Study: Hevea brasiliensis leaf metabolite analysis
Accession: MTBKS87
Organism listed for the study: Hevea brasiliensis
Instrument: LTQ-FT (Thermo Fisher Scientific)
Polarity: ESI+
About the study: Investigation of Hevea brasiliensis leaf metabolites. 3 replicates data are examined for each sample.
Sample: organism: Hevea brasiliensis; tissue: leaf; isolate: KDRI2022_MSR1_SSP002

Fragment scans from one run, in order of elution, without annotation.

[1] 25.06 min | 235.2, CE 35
peak 86.1 100

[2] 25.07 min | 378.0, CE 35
peak 310.0 100

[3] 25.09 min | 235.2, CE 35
peak 86.1 100

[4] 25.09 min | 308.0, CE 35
peak 280.0 100
peak 244.1 88
peak 266.0 50
peak 202.0 28
peak 245.1 13
peak 209.1 9
peak 175.0 8
peak 208.1 7
peak 180.1 3
peak 237.9 3
peak 216.2 3
peak 289.1 2
peak 223.0 2
peak 290.1 1
peak 106.1 1

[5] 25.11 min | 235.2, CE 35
peak 86.1 100

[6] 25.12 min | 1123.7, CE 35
peak 1065.6 100
peak 1105.7 25
peak 994.6 7
peak 1037.6 4
peak 1066.6 4
peak 1095.6 3
peak 863.4 3
peak 898.5 2
peak 1061.6 2

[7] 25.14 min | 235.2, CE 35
peak 86.1 100

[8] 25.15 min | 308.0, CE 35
peak 280.0 100
peak 244.1 89
peak 266.0 52
peak 202.0 26
peak 245.1 11
peak 175.0 9
peak 209.2 9
peak 208.1 8
peak 180.1 3
peak 238.1 3
peak 289.0 3
peak 216.1 2
peak 223.0 2
peak 261.1 1
peak 290.1 1
peak 240.1 1

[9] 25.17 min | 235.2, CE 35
peak 86.1 100

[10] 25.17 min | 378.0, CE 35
peak 310.0 100

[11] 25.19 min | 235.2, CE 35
peak 86.1 100

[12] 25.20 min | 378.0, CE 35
peak 310.0 100

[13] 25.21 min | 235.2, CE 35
peak 86.1 100

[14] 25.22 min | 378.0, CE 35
peak 310.0 100

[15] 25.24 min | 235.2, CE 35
peak 86.1 100

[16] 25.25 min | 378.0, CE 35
peak 310.0 100

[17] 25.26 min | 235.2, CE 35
peak 86.1 100

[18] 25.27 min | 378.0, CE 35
peak 310.0 100

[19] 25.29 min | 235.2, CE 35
peak 86.1 100

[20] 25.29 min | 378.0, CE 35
peak 310.0 100

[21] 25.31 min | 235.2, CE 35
peak 86.1 100

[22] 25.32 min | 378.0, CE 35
peak 310.0 100

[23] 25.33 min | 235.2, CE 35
peak 86.2 100

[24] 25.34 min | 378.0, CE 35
peak 310.0 100

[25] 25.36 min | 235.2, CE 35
peak 86.1 100

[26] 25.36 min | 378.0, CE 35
peak 310.0 100

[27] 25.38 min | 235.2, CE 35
peak 86.1 100

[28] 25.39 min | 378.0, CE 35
peak 310.0 100

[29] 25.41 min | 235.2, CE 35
peak 86.2 100

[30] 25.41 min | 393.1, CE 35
peak 247.0 100
peak 229.0 15
peak 375.1 9
peak 169.2 2

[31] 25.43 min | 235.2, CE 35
peak 86.1 100

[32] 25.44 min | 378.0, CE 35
peak 310.0 100

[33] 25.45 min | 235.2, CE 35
peak 86.1 100

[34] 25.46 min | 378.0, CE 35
peak 310.0 100

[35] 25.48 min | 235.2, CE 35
peak 86.1 100

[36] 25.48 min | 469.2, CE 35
peak 439.2 100
peak 438.1 94
peak 259.1 37
peak 275.1 6
peak 232.1 5
peak 203.1 5
peak 307.1 4
peak 407.3 3
peak 440.2 3
peak 454.2 2
peak 201.0 2
peak 233.1 2
peak 202.0 2
peak 421.2 1
peak 185.2 1

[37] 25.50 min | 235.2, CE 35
peak 86.1 100

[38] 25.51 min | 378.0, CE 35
peak 310.0 100

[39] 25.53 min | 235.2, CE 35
peak 86.1 100

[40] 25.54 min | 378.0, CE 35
peak 310.0 100

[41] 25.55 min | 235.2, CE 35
peak 86.1 100

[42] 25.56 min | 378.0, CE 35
peak 310.0 100

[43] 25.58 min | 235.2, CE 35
peak 86.1 100

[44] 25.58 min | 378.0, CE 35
peak 309.9 100

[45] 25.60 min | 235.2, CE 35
peak 86.1 100

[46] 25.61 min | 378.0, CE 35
peak 310.0 100

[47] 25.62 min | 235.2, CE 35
peak 86.2 100

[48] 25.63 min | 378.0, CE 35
peak 310.0 100

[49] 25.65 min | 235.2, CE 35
peak 86.1 100

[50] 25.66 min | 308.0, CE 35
peak 280.0 100
peak 244.1 90
peak 266.0 53
peak 202.1 28
peak 245.0 13
peak 209.2 9
peak 175.0 9
peak 208.1 8
peak 180.1 4
peak 238.1 3
peak 216.0 3
peak 223.1 2
peak 240.1 1

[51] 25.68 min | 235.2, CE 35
peak 86.1 100

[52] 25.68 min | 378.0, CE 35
peak 310.0 100

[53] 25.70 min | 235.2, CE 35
peak 86.1 100

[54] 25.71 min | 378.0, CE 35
peak 310.0 100

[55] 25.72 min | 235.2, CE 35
peak 86.1 100

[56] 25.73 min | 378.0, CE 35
peak 310.0 100

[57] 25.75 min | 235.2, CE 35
peak 86.1 100

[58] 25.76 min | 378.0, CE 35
peak 310.0 100

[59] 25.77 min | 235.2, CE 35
peak 86.1 100

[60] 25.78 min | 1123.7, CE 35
peak 1065.6 100
peak 1105.7 24
peak 994.6 7
peak 1066.5 4
peak 1037.6 4
peak 1095.7 4
peak 863.4 2
peak 1061.8 2
peak 948.6 1
peak 898.6 1

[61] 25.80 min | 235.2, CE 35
peak 86.1 100

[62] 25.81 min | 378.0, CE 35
peak 310.0 100

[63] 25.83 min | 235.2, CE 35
peak 86.1 100
